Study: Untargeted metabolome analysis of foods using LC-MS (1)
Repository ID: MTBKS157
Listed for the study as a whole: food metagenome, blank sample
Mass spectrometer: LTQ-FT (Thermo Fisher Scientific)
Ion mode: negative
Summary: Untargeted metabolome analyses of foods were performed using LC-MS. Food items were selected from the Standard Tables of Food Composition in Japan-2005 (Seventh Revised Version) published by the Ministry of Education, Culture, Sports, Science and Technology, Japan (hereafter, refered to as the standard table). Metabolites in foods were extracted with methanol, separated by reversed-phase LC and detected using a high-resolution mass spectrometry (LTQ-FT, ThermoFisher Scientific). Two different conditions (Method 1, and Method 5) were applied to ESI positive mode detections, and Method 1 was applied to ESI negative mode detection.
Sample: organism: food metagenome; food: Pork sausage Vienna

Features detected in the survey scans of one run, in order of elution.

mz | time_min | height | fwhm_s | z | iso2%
471.274 | 104.62 | 6.1e3 | 129 | 1 | -
441.263 | 104.62 | 5.1e3 | 127 | - | -
439.284 | 104.62 | 5.1e3 | 40 | - | -
755.509 | 104.62 | 2.9e3 | 15 | - | -
1015.227 | 104.66 | 4.8e3 | 66 | - | -
710.543 | 104.66 | 4.2e3 | 12 | - | -
711.536 | 104.66 | 3.5e3 | 15 | - | -
359.259 | 104.66 | 3.0e3 | 15 | - | -
520.340 | 104.70 | 4.2e3 | 20 | - | -
325.275 | 104.70 | 3.2e3 | 17 | - | -
297.244 | 104.74 | 3.6e3 | 21 | - | -
871.146 | 104.74 | 3.5e3 | 19 | 1 | 63
499.365 | 104.74 | 3.2e3 | 22 | - | -
987.601 | 104.78 | 7.2e3 | 12 | 1 | -
520.341 | 104.78 | 5.9e3 | 9 | - | -
357.171 | 104.78 | 4.6e3 | 19 | - | -
702.561 | 104.78 | 3.6e3 | 21 | - | -
356.163 | 104.78 | 3.3e3 | 14 | - | -
701.521 | 104.78 | 3.0e3 | 16 | - | -
804.506 | 104.81 | 8.0e3 | 21 | 1 | 24
1088.797 | 104.81 | 6.7e3 | 19 | 1 | 32
343.268 | 104.81 | 4.3e3 | 21 | - | -
515.278 | 104.81 | 4.1e3 | 14 | - | -
710.393 | 104.81 | 3.5e3 | 21 | - | -
613.830 | 104.81 | 3.5e3 | 14 | - | -
561.284 | 104.81 | 3.3e3 | 14 | - | -
805.581 | 104.81 | 2.8e3 | 12 | - | -
448.299 | 104.81 | 2.7e3 | 14 | - | -
712.390 | 104.81 | 2.6e3 | 19 | - | -
378.211 | 104.85 | 1.3e4 | 21 | 1 | -
597.314 | 104.85 | 1.1e4 | 16 | - | -
881.175 | 104.85 | 6.4e3 | 14 | 1 | 34
735.527 | 104.85 | 3.5e3 | 16 | - | -
355.322 | 104.85 | 2.8e3 | 16 | - | -
1174.295 | 104.85 | 2.8e3 | 19 | - | -
357.247 | 104.85 | 2.7e3 | 24 | - | -
385.275 | 104.85 | 2.7e3 | 16 | - | -
255.233 | 104.89 | 1.4e4 | 16 | 1 | -
405.286 | 104.89 | 1.0e4 | 19 | - | -
334.221 | 104.89 | 8.2e3 | 14 | - | -
766.559 | 104.89 | 4.2e3 | 16 | - | -
1025.254 | 104.89 | 3.7e3 | 14 | 1 | -
467.233 | 104.89 | 3.4e3 | 21 | - | -
527.290 | 104.89 | 3.3e3 | 10 | - | -
479.323 | 104.89 | 2.8e3 | 19 | - | -
593.356 | 104.89 | 2.7e3 | 14 | - | -
643.319 | 104.89 | 2.7e3 | 16 | - | -
519.337 | 104.93 | 2.3e4 | 21 | - | -
465.305 | 104.93 | 1.4e4 | 21 | 1 | -
565.342 | 104.93 | 1.2e4 | 24 | 1 | -
733.547 | 104.93 | 1.1e4 | 19 | - | -
701.558 | 104.93 | 9.0e3 | 19 | - | -
655.552 | 104.93 | 9.0e3 | 19 | 1 | 39
583.352 | 104.93 | 7.5e3 | 19 | - | -
408.269 | 104.93 | 7.3e3 | 19 | - | -
454.274 | 104.93 | 6.5e3 | 16 | - | -
689.585 | 104.93 | 6.1e3 | 16 | - | -
715.537 | 104.93 | 4.7e3 | 19 | - | -
449.313 | 104.93 | 4.6e3 | 16 | - | -
747.527 | 104.93 | 3.7e3 | 19 | 1 | -
669.532 | 104.93 | 3.5e3 | 16 | - | -
641.573 | 104.93 | 3.4e3 | 16 | - | -
751.558 | 104.97 | 2.7e3 | 25 | - | -
424.945 | 105.12 | 3.9e3 | 21 | - | -
736.137 | 105.16 | 2.7e4 | 13 | 1 | -
843.105 | 105.16 | 2.5e4 | 13 | - | -
750.210 | 105.16 | 2.3e4 | 13 | - | -
562.955 | 105.16 | 2.3e4 | 13 | - | -
964.835 | 105.16 | 2.2e4 | 13 | - | -
614.743 | 105.16 | 2.1e4 | 13 | - | -
962.257 | 105.16 | 2.0e4 | 11 | - | -
967.428 | 105.16 | 2.0e4 | 11 | - | -
959.693 | 105.16 | 1.9e4 | 11 | - | -
517.721 | 105.16 | 1.8e4 | 13 | - | -
612.651 | 105.16 | 1.8e4 | 13 | - | -
519.214 | 105.16 | 1.8e4 | 11 | 1 | -
1124.128 | 105.16 | 1.8e4 | 11 | - | -
1120.630 | 105.16 | 1.7e4 | 11 | - | -
561.200 | 105.16 | 1.7e4 | 13 | - | -
560.327 | 105.16 | 1.6e4 | 13 | - | -
748.651 | 105.16 | 1.6e4 | 13 | - | -
677.025 | 105.16 | 1.6e4 | 13 | - | -
747.098 | 105.16 | 1.6e4 | 13 | - | -
431.005 | 105.16 | 1.5e4 | 11 | - | -
557.081 | 105.16 | 1.5e4 | 13 | - | -
562.076 | 105.16 | 1.5e4 | 13 | - | -
540.959 | 105.16 | 1.5e4 | 13 | - | -
675.754 | 105.16 | 1.5e4 | 13 | - | -
516.978 | 105.16 | 1.4e4 | 13 | - | -
673.228 | 105.16 | 1.4e4 | 13 | - | -
789.048 | 105.16 | 1.3e4 | 13 | 1 | -
503.162 | 105.16 | 1.3e4 | 13 | - | -
1127.649 | 105.16 | 1.3e4 | 13 | - | -
847.072 | 105.16 | 1.3e4 | 13 | - | -
272.879 | 105.16 | 1.2e4 | 16 | - | -
481.137 | 105.16 | 1.2e4 | 13 | - | -
846.077 | 105.16 | 1.2e4 | 11 | - | -
262.850 | 105.16 | 1.2e4 | 13 | - | -
563.836 | 105.16 | 1.1e4 | 13 | - | -
610.574 | 105.16 | 1.1e4 | 13 | - | -
1122.376 | 105.16 | 1.0e4 | 13 | - | -
839.176 | 105.16 | 1.0e4 | 13 | - | -
518.467 | 105.16 | 1.0e4 | 11 | - | -
1125.885 | 105.16 | 9.5e3 | 13 | - | -
966.130 | 105.16 | 9.2e3 | 11 | - | -
482.104 | 105.16 | 8.7e3 | 11 | - | -
841.136 | 105.16 | 8.7e3 | 13 | - | -
518.841 | 105.16 | 8.6e3 | 13 | - | -
377.086 | 105.16 | 8.6e3 | 11 | - | -
483.074 | 105.16 | 8.3e3 | 11 | - | -
559.456 | 105.16 | 8.2e3 | 13 | - | -
674.489 | 105.16 | 8.1e3 | 13 | - | -
613.696 | 105.16 | 8.0e3 | 13 | - | -
560.763 | 105.16 | 7.9e3 | 11 | - | -
615.795 | 105.16 | 7.7e3 | 13 | - | -
518.094 | 105.16 | 7.5e3 | 11 | - | -
845.084 | 105.16 | 7.4e3 | 13 | - | -
450.507 | 105.16 | 7.4e3 | 11 | - | -
671.971 | 105.16 | 7.3e3 | 13 | - | -
483.723 | 105.16 | 7.2e3 | 13 | - | -
613.806 | 105.16 | 7.0e3 | 16 | - | -
481.781 | 105.16 | 7.0e3 | 13 | - | -
520.716 | 105.16 | 7.0e3 | 11 | - | -
480.495 | 105.16 | 7.0e3 | 13 | - | -
479.855 | 105.16 | 6.7e3 | 13 | - | -
564.721 | 105.16 | 6.7e3 | 13 | - | -
539.138 | 105.16 | 6.5e3 | 13 | - | -
751.777 | 105.16 | 6.4e3 | 13 | - | -
593.058 | 105.16 | 6.1e3 | 11 | - | -
562.515 | 105.16 | 5.9e3 | 13 | - | -
530.930 | 105.16 | 5.9e3 | 11 | - | -
441.034 | 105.16 | 5.7e3 | 13 | - | -
609.540 | 105.16 | 5.4e3 | 25 | - | -
611.611 | 105.16 | 5.4e3 | 11 | - | -
840.155 | 105.16 | 5.4e3 | 16 | - | -
448.263 | 105.16 | 5.3e3 | 18 | - | -
519.589 | 105.16 | 5.2e3 | 13 | 2 | -
335.007 | 105.16 | 5.1e3 | 18 | - | -
480.816 | 105.16 | 5.1e3 | 16 | - | -
480.175 | 105.16 | 5.1e3 | 18 | - | -
561.638 | 105.16 | 5.0e3 | 13 | - | -
424.949 | 105.16 | 4.9e3 | 18 | - | -
690.541 | 105.16 | 4.9e3 | 16 | - | -
960.972 | 105.16 | 4.8e3 | 13 | - | -
395.028 | 105.16 | 4.8e3 | 16 | - | -
180.899 | 105.16 | 4.6e3 | 14 | - | -
750.993 | 105.16 | 4.5e3 | 13 | - | -
558.588 | 105.16 | 4.4e3 | 16 | - | -
745.550 | 105.16 | 4.4e3 | 13 | - | -
517.350 | 105.16 | 4.3e3 | 13 | - | -
516.237 | 105.16 | 4.3e3 | 13 | - | -
749.430 | 105.16 | 4.2e3 | 16 | - | -
613.816 | 105.16 | 4.1e3 | 26 | - | -
670.719 | 105.16 | 4.0e3 | 28 | - | -
747.873 | 105.16 | 4.0e3 | 21 | - | -
564.279 | 105.16 | 3.9e3 | 13 | - | -
552.425 | 105.16 | 3.8e3 | 11 | - | -
401.163 | 105.16 | 3.6e3 | 16 | - | -
264.847 | 105.16 | 3.5e3 | 7 | - | -
449.944 | 105.16 | 3.5e3 | 16 | - | -
221.066 | 105.16 | 3.5e3 | 21 | - | -
520.842 | 105.16 | 2.6e3 | 22 | - | -
1354.017 | 105.20 | 9.4e3 | 9 | - | -
1343.909 | 105.20 | 7.4e3 | 9 | - | -
1348.944 | 105.20 | 5.8e3 | 13 | - | -
690.532 | 105.20 | 5.5e3 | 33 | - | -
394.596 | 105.20 | 5.5e3 | 9 | - | -
1118.890 | 105.20 | 4.9e3 | 16 | - | -
957.141 | 105.20 | 4.7e3 | 13 | - | -
451.071 | 105.20 | 4.7e3 | 18 | - | -
1129.419 | 105.20 | 4.4e3 | 16 | - | -
1381.036 | 105.20 | 4.4e3 | 23 | - | -
789.180 | 105.20 | 4.3e3 | 13 | - | -
844.093 | 105.20 | 4.3e3 | 18 | - | -
752.563 | 105.20 | 4.0e3 | 23 | - | -
963.545 | 105.20 | 3.9e3 | 13 | - | -
559.891 | 105.20 | 3.9e3 | 13 | - | -
450.225 | 105.20 | 3.7e3 | 23 | - | -
626.996 | 105.20 | 3.6e3 | 18 | - | -
450.789 | 105.20 | 3.5e3 | 13 | - | -
837.225 | 105.20 | 3.2e3 | 25 | - | -
460.360 | 105.20 | 3.1e3 | 18 | - | -
527.077 | 105.20 | 3.1e3 | 21 | - | -
388.927 | 105.23 | 7.3e3 | 18 | - | -
494.954 | 105.23 | 3.8e3 | 16 | - | -
454.042 | 105.23 | 3.7e3 | 17 | - | -
180.900 | 105.23 | 3.7e3 | 12 | - | -
508.969 | 105.23 | 2.9e3 | 17 | - | -
336.859 | 105.27 | 2.2e4 | 15 | - | -
190.929 | 105.27 | 1.1e4 | 14 | - | -
326.830 | 105.27 | 7.9e3 | 12 | - | -
482.789 | 105.27 | 3.5e3 | 15 | - | -
190.928 | 105.31 | 5.9e3 | 17 | - | -
279.233 | 105.80 | 2.7e3 | 45 | 1 | -
